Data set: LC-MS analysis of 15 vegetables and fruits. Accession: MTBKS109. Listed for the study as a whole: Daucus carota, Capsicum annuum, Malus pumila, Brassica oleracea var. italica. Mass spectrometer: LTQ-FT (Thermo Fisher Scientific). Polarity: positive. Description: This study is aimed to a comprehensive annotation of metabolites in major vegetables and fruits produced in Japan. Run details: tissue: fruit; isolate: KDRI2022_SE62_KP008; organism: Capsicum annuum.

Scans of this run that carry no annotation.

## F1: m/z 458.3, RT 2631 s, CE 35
strong (>30%): 288.1 289.2 441.2
medium (5-30%): 144.0 145.0 270.0 271.1 304.1 305.3 306.2 307.2 440.3
weak (<5%): 246.1 247.2 253.0 287.0

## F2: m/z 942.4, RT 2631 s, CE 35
strong (>30%): 509.4 695.5 761.9 776.7 793.1 798.1 827.2 902.7 910.5 924.1
medium (5-30%): 397.2 446.9 560.3 599.5 635.1 664.6 680.2 699.4 708.5 715.2 789.3 837.3 894.9

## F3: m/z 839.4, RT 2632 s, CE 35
strong (>30%): 496.3 517.4 697.6 765.2 809.1 821.2
medium (5-30%): 573.7 656.3 710.3 746.3 757.2 798.4 802.0 822.7

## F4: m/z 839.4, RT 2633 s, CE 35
strong (>30%): 571.1 585.6 675.6 690.1 694.4 802.5 805.0 808.1 819.6 822.3
medium (5-30%): 360.2 422.0 427.8 533.1 576.8 583.4 615.2 626.3 653.6 691.8 699.2 772.5 775.6 778.1 780.6 796.5 803.4 813.2

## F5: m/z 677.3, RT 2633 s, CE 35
strong (>30%): 299.0 546.3 659.0
medium (5-30%): 234.9 271.2 281.1 317.2 318.1 334.9 389.6 415.2 431.3 453.0 460.9 510.4 513.1 524.4 528.1 538.6 553.2 572.1 613.3 626.4 632.6 641.4 644.5 663.8 665.8

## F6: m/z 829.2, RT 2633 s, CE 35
strong (>30%): 287.1 697.1
medium (5-30%): 419.2 535.2 667.1
weak (<5%): 329.0 345.1

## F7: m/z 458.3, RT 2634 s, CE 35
strong (>30%): 288.1 289.2
medium (5-30%): 144.0 270.2 271.2 304.2 306.0 307.1 440.3 441.3
weak (<5%): 145.0 246.1

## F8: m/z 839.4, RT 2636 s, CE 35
strong (>30%): 376.4 400.5 450.3 485.5 598.5 639.5 677.3 793.6
medium (5-30%): 297.1 378.0

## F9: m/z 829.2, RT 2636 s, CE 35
strong (>30%): 287.0 697.1
medium (5-30%): 419.2 535.1 667.2
weak (<5%): 345.1

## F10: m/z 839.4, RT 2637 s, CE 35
strong (>30%): 688.3 761.7 798.4 800.9 822.5 839.5
medium (5-30%): 354.1 411.3 442.9 452.3 547.9 624.3 640.4 652.0 653.7 676.3 732.3 738.5 745.0 765.8 766.6 778.1 779.2 795.5 797.5 802.4 804.4 821.8

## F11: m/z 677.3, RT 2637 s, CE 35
strong (>30%): 299.2 317.0 334.4 455.1 546.2 632.4 644.6 650.3 658.6 659.5
medium (5-30%): 225.1 271.2 281.2 388.4 420.2 449.9 467.3 478.9 497.4 514.2 528.3 564.2 604.3 611.1 618.6 640.8 654.7 668.1

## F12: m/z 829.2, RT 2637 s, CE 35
strong (>30%): 287.1 697.1
medium (5-30%): 419.1 535.1 667.1
weak (<5%): 329.2 345.1 698.2

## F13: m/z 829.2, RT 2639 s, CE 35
strong (>30%): 287.1 697.1
medium (5-30%): 419.2 535.1 667.2
weak (<5%): 329.2 345.0

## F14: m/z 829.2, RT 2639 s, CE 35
strong (>30%): 287.0 697.1
medium (5-30%): 419.1 535.1 667.1
weak (<5%): 329.2 345.0 698.1

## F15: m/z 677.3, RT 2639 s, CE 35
strong (>30%): 299.3 317.0 644.2 658.4 659.3
medium (5-30%): 217.2 248.2 292.9 298.3 318.2 335.1 351.2 449.0 485.2 490.4 512.9 515.5 528.2 530.7 546.2 547.4 603.1 618.2 630.6 631.2 642.5 647.6 648.2

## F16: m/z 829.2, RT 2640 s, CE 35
strong (>30%): 287.1 699.2
medium (5-30%): 288.1 289.2 419.1 421.2 535.6 536.4 537.2 669.2 697.2 698.1
weak (<5%): 329.2 420.1 667.4 668.2

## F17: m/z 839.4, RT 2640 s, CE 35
strong (>30%): 643.3 679.1 684.3
medium (5-30%): 464.3 490.4 494.0 626.3 629.2 647.1 652.3 661.3 697.1 763.3 772.8 791.2 795.2 805.2 807.7 809.2 823.0 824.9
weak (<5%): 522.0 535.1 560.6 721.2 747.5 769.6 800.2

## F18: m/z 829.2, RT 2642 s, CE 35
strong (>30%): 287.0 697.1
medium (5-30%): 419.1 535.1 667.1
weak (<5%): 329.2 345.1 698.1

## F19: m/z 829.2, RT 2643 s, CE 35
strong (>30%): 287.1 699.1
medium (5-30%): 288.1 289.1 536.2 537.2 669.2 697.0 698.1
weak (<5%): 329.2 419.1 420.2 421.0 535.2 667.0 668.1

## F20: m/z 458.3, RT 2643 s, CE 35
strong (>30%): 288.2 440.3
medium (5-30%): 144.1 270.2 306.2
weak (<5%): 304.1

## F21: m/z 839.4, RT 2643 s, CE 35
strong (>30%): 643.2 647.3 679.3 684.3 809.4
medium (5-30%): 522.3 602.9 611.1 626.3 629.2 652.3 661.4 719.3 750.5 756.3 791.3 805.1 822.9 823.6
weak (<5%): 315.4 371.1 401.2 464.5 490.3 524.1 669.9 773.5 824.5

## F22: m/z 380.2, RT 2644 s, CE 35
strong (>30%): 182.9 200.9
medium (5-30%): 154.9 165.0 362.5
weak (<5%): 136.9 309.2 345.0 363.4 370.9

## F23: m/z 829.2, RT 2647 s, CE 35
strong (>30%): 287.1 698.2 699.1
medium (5-30%): 288.1 289.1 420.1 535.1 536.2 537.2 668.1 669.2 697.2
weak (<5%): 329.1 419.2 421.1 492.2 667.1

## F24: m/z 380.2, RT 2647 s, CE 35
strong (>30%): 182.9 200.9
medium (5-30%): 155.0 165.0 200.3 362.3
weak (<5%): 137.0 308.8 315.2 321.2 345.0 361.0 363.0 368.4 370.7 371.3

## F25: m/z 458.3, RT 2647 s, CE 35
strong (>30%): 288.1 440.4
medium (5-30%): 144.0 270.1 306.2
weak (<5%): 304.2

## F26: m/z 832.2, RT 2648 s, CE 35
strong (>30%): 288.1 699.1 700.2
medium (5-30%): 287.1 289.1 290.2 420.1 421.2 536.2 537.2 538.1 668.5 669.2 670.2 697.4 698.1
weak (<5%): 327.6 329.2 330.2 345.0 384.3 419.2 422.1 667.4 681.5 810.3 814.2

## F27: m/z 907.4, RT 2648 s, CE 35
strong (>30%): 434.1 476.6 695.1 700.4 832.6 852.6 869.9 871.2
medium (5-30%): 505.6 627.2 661.1 723.8 743.6 745.5 863.3

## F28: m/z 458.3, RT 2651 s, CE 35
strong (>30%): 288.1 440.3
medium (5-30%): 144.0 270.1 306.2
weak (<5%): 304.2

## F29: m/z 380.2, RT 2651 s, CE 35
strong (>30%): 182.9 201.0
medium (5-30%): 154.9 165.0 200.3 362.2 362.9 370.6 371.5
weak (<5%): 137.0 315.2 333.2 336.3 339.1 344.2

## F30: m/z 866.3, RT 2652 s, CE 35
strong (>30%): 420.3 438.1 720.3 817.7 833.9 835.7 848.1
medium (5-30%): 281.1 299.2 407.9 448.3 558.4 617.1 644.9 684.7 686.1 703.4 704.6 750.5 765.4 769.6 772.6 790.2 811.7 815.4 822.4 823.9 834.8

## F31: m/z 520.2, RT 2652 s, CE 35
strong (>30%): 390.1
medium (5-30%): 502.2
weak (<5%): 242.1 358.3

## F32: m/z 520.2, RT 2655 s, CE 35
strong (>30%): 390.2
medium (5-30%): 502.3
weak (<5%): 241.9

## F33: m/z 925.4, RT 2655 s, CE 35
strong (>30%): 518.2 652.3 763.0 769.1 851.3 858.6 881.4 893.2 907.4 913.5
medium (5-30%): 530.2 593.0 601.5 612.3 636.3 665.3 683.3 749.7 756.7 779.3 825.9 847.4 849.7 876.4 887.4 889.3 906.4 908.1

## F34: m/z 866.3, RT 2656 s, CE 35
strong (>30%): 420.3 438.1 720.3 799.3 804.3 808.8 847.8
medium (5-30%): 299.1 325.3 412.3 445.5 510.2 540.1 558.4 630.6 631.9 691.9 704.2 744.0 746.7 759.6 797.5 812.2 816.5 830.1 833.3 841.6 849.6

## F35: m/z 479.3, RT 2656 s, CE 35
strong (>30%): 299.2 461.3 462.3
medium (5-30%): 189.0 271.1 281.2 317.1 394.8 443.5
weak (<5%): 144.9 187.0 201.2 203.1 205.1 253.2 263.3 279.1 342.6 375.2 379.1 389.4 407.3 420.7 425.2 431.2

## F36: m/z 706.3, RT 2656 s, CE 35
strong (>30%): 447.2 576.2
medium (5-30%): 299.1 558.2 577.1 688.3
weak (<5%): 257.1 261.1 353.2 428.1 559.2 616.2 631.4

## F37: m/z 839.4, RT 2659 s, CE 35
strong (>30%): 676.9 684.2 700.6 759.7 803.1 807.2 825.7
medium (5-30%): 442.3 476.6 493.2 522.5 562.3 612.2 654.9 658.8 670.4 717.5 720.3 721.5 734.2 741.3 749.1 767.9 779.4 782.7 799.8 821.4 822.6

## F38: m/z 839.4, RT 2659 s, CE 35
strong (>30%): 385.5 455.9 510.2 569.6 622.9 633.6 652.4 653.5 656.1 776.7 795.5 818.3 822.0 822.7 823.4
medium (5-30%): 330.4 369.4 427.2 543.6 556.1 594.3 617.2 662.4 693.1 701.3 805.6 807.7 816.2

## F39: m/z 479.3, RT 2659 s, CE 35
strong (>30%): 317.2 461.2 462.3
medium (5-30%): 253.2 271.1 281.1 299.2 425.2 443.2 470.4
weak (<5%): 187.2 189.1 199.3 201.0 211.1 225.2 235.1 269.0 285.2 329.4 342.1 407.1 414.7 456.9

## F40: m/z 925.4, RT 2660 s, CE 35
strong (>30%): 681.0 791.9 806.7 865.5 868.0 869.3 889.8 907.0
medium (5-30%): 463.1 628.9 637.1 683.5 727.5 747.0 752.9 763.3 787.1 790.8 796.5 841.5 849.2 853.3 878.7 881.5 896.2 907.7 910.5 911.2

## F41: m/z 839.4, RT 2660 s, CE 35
strong (>30%): 643.2 647.4 679.0 684.3 809.4
medium (5-30%): 462.4 490.2 510.5 554.2 566.8 626.2 651.8 652.5 654.8 664.9 668.6 679.6 687.7 745.5 754.5 775.5 780.3 784.4 797.5 805.1 822.7 829.3 830.2

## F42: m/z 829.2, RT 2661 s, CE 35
strong (>30%): 287.0 697.1
medium (5-30%): 419.2 535.1 667.1
weak (<5%): 329.1 345.1

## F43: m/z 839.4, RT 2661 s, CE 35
strong (>30%): 613.4 806.3 807.6 821.3 829.5
medium (5-30%): 325.1 355.1 376.3 411.2 463.3 630.2 632.3 652.3 663.4 676.7 677.5 696.3 720.3 721.1 761.1 765.5 776.5 791.2 792.6 801.2 810.3 814.9 817.2

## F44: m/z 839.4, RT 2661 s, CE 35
strong (>30%): 283.8 523.1 612.2 677.5 726.2 779.3 783.7 796.0 821.3 822.1
medium (5-30%): 371.1 441.1 450.2 468.4 492.5 522.2 585.6 592.4 614.2 644.3 653.7 675.4 678.2 694.0
weak (<5%): 469.2 780.3

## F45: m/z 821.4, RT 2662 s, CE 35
strong (>30%): 505.3 590.7 644.5 745.0 760.3 783.5 784.3 803.3 805.1 810.2
medium (5-30%): 393.1 405.4 406.7 557.1 599.9 652.4 656.6 672.4 678.0 697.2 708.4 729.0 732.2 736.3 762.3 768.6 776.8 798.4

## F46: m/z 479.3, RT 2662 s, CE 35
strong (>30%): 317.1 461.2 462.3
medium (5-30%): 157.2 201.1 250.2 271.1 281.3 299.2 425.2 426.2 443.2
weak (<5%): 159.0 175.0 189.2 221.3 229.3 244.8 253.4 261.1 263.2 269.1 293.2 303.0 335.2 350.3 401.3 406.0

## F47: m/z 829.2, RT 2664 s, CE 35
strong (>30%): 287.0 697.1
medium (5-30%): 419.2 535.1 667.1
weak (<5%): 329.1 345.1

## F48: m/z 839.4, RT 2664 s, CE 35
strong (>30%): 287.3 427.7 494.2 522.3 677.4 684.2 704.4 722.2 755.8 779.6 792.2 795.6 800.9 808.1 817.0 818.8 821.4 822.3
medium (5-30%): 270.6 367.4 537.6 550.5 552.4 612.6 669.5 727.6 768.4 807.4

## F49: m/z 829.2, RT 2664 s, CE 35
strong (>30%): 287.0 697.1
medium (5-30%): 288.1 419.1 535.1 667.1 668.0 698.1
weak (<5%): 329.1 345.0 383.1 536.1

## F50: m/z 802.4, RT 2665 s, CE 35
strong (>30%): 468.3
medium (5-30%): 306.2 450.2 784.4
weak (<5%): 432.1 466.3 640.4

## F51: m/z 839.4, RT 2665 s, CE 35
strong (>30%): 759.8 762.4 820.7
medium (5-30%): 299.6 327.4 329.9 358.1 520.2 560.6 562.7 588.4 638.3 646.2 654.3 676.1 678.3 686.4 722.8 750.3 758.5 766.8 777.0 781.1 802.2 808.4 810.8 813.3 822.3
